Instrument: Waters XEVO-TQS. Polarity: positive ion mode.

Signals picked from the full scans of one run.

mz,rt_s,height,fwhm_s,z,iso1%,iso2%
667.232,481,6.8e6,101,-,-,-
650.206,481,6.4e6,41,-,-,-
563.794,481,6.3e6,47,-,-,-
608.280,481,6.0e6,85,-,-,-
239.882,481,5.8e6,19,-,-,-
651.870,481,5.7e6,60,-,-,-
755.051,481,5.6e6,66,-,-,-
754.602,484,8.0e6,326,-,-,-
667.168,484,6.9e6,158,-,-,-
607.896,484,6.6e6,95,-,-,-
666.912,484,6.4e6,35,-,-,-
579.220,484,6.4e6,66,-,-,-
474.306,484,5.7e6,57,-,-,-
650.398,487,6.7e6,82,-,-,-
539.982,487,6.2e6,47,-,-,-
628.571,487,6.1e6,35,-,-,-
534.861,487,5.8e6,79,-,-,-
584.021,490,7.4e6,47,-,-,-
520.010,490,5.8e6,16,-,-,-
150.189,494,2.2e7,149,-,-,-
577.620,494,8.9e6,370,-,-,-
752.426,494,7.4e6,76,-,-,-
651.998,494,6.2e6,47,-,-,-
652.446,494,5.6e6,28,-,-,-
623.067,497,7.0e6,114,-,-,-
711.334,497,6.7e6,92,-,-,-
711.398,497,6.2e6,54,-,-,-
584.725,497,6.2e6,41,-,-,-
520.138,497,6.0e6,54,-,-,-
535.309,497,5.7e6,28,-,-,-
518.538,500,6.8e6,41,-,-,-
358.313,500,6.3e6,28,-,-,-
150.125,503,2.2e7,146,-,-,-
149.932,503,2.1e7,152,-,-,-
118.241,503,1.9e7,332,-,-,-
149.740,503,1.8e7,136,-,-,-
149.676,503,1.5e7,146,-,-,-
520.331,503,5.9e6,85,-,-,-
534.733,506,7.2e6,149,-,-,-
623.194,506,7.0e6,158,-,-,-
578.836,506,6.1e6,57,-,-,-
564.434,506,6.0e6,28,-,-,-
627.995,506,5.8e6,28,-,-,-
666.784,509,7.6e6,136,-,-,-
540.558,509,7.3e6,60,-,-,-
753.642,509,6.6e6,54,-,-,-
446.589,509,6.0e6,41,-,-,-
652.190,509,5.9e6,41,-,-,-
496.454,509,5.8e6,22,-,-,-
357.993,509,5.6e6,41,-,-,-
150.253,516,2.1e7,146,-,-,-
150.381,516,1.6e7,146,-,-,-
496.390,516,5.8e6,51,-,-,-
842.163,516,5.7e6,22,-,-,-
149.868,519,2.2e7,136,-,-,-
149.996,519,2.2e7,139,-,-,-
240.202,519,6.3e6,38,-,-,-
520.267,519,5.8e6,47,-,-,-
534.669,522,9.7e6,386,-,-,-
608.408,522,7.9e6,95,-,-,-
401.715,522,7.4e6,133,-,-,-
534.925,522,6.0e6,63,-,-,-
562.449,525,7.7e6,76,-,-,-
606.616,525,5.9e6,28,-,-,-
563.730,525,5.8e6,35,-,-,-
561.937,525,5.5e6,44,-,-,-
564.178,528,7.3e6,51,-,-,-
539.918,528,6.6e6,25,-,-,-
606.168,528,6.3e6,32,-,-,-
608.152,532,8.6e6,177,-,-,-
584.149,532,8.0e6,92,-,-,-
628.251,532,6.8e6,47,-,-,-
534.989,532,6.7e6,89,-,-,-
666.912,532,6.0e6,38,-,-,-
358.121,532,5.9e6,70,-,-,-
562.001,532,5.6e6,19,-,-,-
445.693,535,8.9e6,326,-,-,-
535.181,535,6.8e6,51,-,-,-
606.104,535,6.4e6,92,-,-,-
539.854,535,5.9e6,25,-,-,-
535.053,535,5.9e6,25,-,-,-
149.804,538,2.1e7,139,-,-,-
518.602,538,6.7e6,51,-,-,-
445.629,538,6.5e6,38,-,-,-
490.693,538,6.1e6,28,-,-,-
150.060,541,2.2e7,146,-,-,-
150.317,541,2.0e7,142,-,-,-
149.612,541,8.2e6,117,-,-,-
518.218,541,6.6e6,35,-,-,-
535.245,541,6.5e6,19,-,-,-
539.982,541,6.1e6,22,-,-,-
754.795,541,6.1e6,25,-,-,-
535.117,541,6.1e6,25,-,-,-
623.323,541,5.9e6,51,-,-,-
474.178,544,5.7e6,44,-,-,-
474.306,547,6.4e6,19,-,-,-
474.114,547,5.9e6,16,-,-,-
150.445,554,1.1e7,139,-,-,-
606.232,554,7.7e6,117,-,-,-
562.321,554,6.6e6,41,-,-,-
684.706,557,1.5e7,32,-,-,-
610.137,557,9.5e6,19,-,-,-
609.817,557,8.0e6,16,-,-,-
628.379,557,7.4e6,63,-,-,-
388.464,557,7.0e6,13,-,-,-
240.394,557,6.8e6,25,-,-,-
683.938,560,2.8e7,22,-,-,-
683.746,560,2.5e7,19,-,-,-
683.682,560,2.5e7,22,-,-,-
683.874,560,2.5e7,22,-,-,-
684.130,560,2.4e7,22,-,-,-
683.810,560,2.4e7,32,-,-,-
684.002,560,2.3e7,28,-,-,-
683.618,560,2.2e7,22,-,-,-
684.066,560,2.2e7,22,-,-,-
684.195,560,2.2e7,32,-,-,-
684.258,560,2.0e7,22,-,-,-
683.554,560,1.8e7,22,-,-,-
685.091,560,1.7e7,19,-,-,-
684.771,560,1.7e7,22,-,-,-
684.322,560,1.7e7,22,-,-,-
684.450,560,1.7e7,25,-,-,-
684.387,560,1.6e7,85,-,-,-
684.514,560,1.6e7,22,-,-,-
685.027,560,1.6e7,25,-,-,-
683.490,560,1.6e7,22,-,-,-
684.835,560,1.6e7,28,-,-,-
684.643,560,1.5e7,35,-,-,-
684.963,560,1.5e7,25,-,-,-
684.579,560,1.5e7,35,-,-,-
685.795,560,1.5e7,28,-,-,-
684.899,560,1.5e7,35,-,-,-
685.155,560,1.4e7,32,-,-,-
685.923,560,1.4e7,35,-,-,-
685.539,560,1.3e7,22,-,-,-
685.987,560,1.3e7,16,-,-,-
685.219,560,1.3e7,32,-,-,-
685.731,560,1.3e7,25,-,-,-
686.051,560,1.3e7,13,-,-,-
685.347,560,1.3e7,22,-,-,-
685.411,560,1.3e7,35,-,-,-
685.667,560,1.3e7,16,-,-,-
686.243,560,1.3e7,13,-,-,-
683.426,560,1.2e7,38,-,-,-
685.475,560,1.2e7,19,-,-,-
685.859,560,1.2e7,19,-,-,-
685.603,560,1.2e7,16,-,-,-
686.115,560,1.1e7,13,-,-,-
686.179,560,1.1e7,19,-,-,-
459.839,560,9.4e6,19,-,-,-
487.877,560,8.9e6,16,-,-,-
487.941,560,7.0e6,16,-,-,-
685.283,563,1.2e7,19,-,-,-
758.059,566,2.8e7,22,-,-,-
757.995,566,2.6e7,22,-,-,-
757.547,566,2.6e7,16,-,-,-
757.931,566,2.6e7,22,-,-,-
757.867,566,2.5e7,22,-,-,-
757.803,566,2.4e7,22,-,-,-
757.739,566,2.4e7,19,-,-,-
758.123,566,2.4e7,22,-,-,-
758.379,566,2.3e7,19,-,-,-
759.083,566,2.3e7,16,-,-,-
757.675,566,2.2e7,19,-,-,-
758.955,566,2.2e7,22,-,-,-
757.611,566,2.2e7,19,-,-,-
758.251,566,2.1e7,16,-,-,-
758.187,566,2.1e7,19,-,-,-
757.483,566,2.1e7,19,-,-,-
758.891,566,2.1e7,25,-,-,-
759.019,566,2.0e7,16,-,-,-
758.827,566,2.0e7,19,-,-,-
758.443,566,2.0e7,22,-,-,-
758.507,566,1.9e7,19,-,-,-
758.315,566,1.9e7,22,-,-,-
759.211,566,1.9e7,22,-,-,-
759.723,566,1.9e7,19,-,-,-
758.571,566,1.8e7,16,-,-,-
758.763,566,1.8e7,22,-,-,-
759.275,566,1.8e7,19,-,-,-
759.915,566,1.8e7,19,-,-,-
758.699,566,1.8e7,28,-,-,-
758.635,566,1.8e7,22,-,-,-
759.147,566,1.8e7,25,-,-,-
759.403,566,1.8e7,19,-,-,-
759.851,566,1.7e7,22,-,-,-
760.043,566,1.7e7,19,-,-,-
759.659,566,1.7e7,19,-,-,-
760.107,566,1.7e7,22,-,-,-
759.339,566,1.7e7,19,-,-,-
759.531,566,1.7e7,19,-,-,-
759.979,566,1.6e7,19,-,-,-
759.787,566,1.6e7,25,-,-,-
759.595,566,1.6e7,22,-,-,-
759.467,566,1.6e7,19,-,-,-
760.235,566,1.3e7,19,-,-,-
757.419,566,1.3e7,19,-,-,-
760.171,566,1.3e7,13,-,-,-
760.299,566,1.3e7,13,-,-,-
760.619,566,1.1e7,13,-,-,-
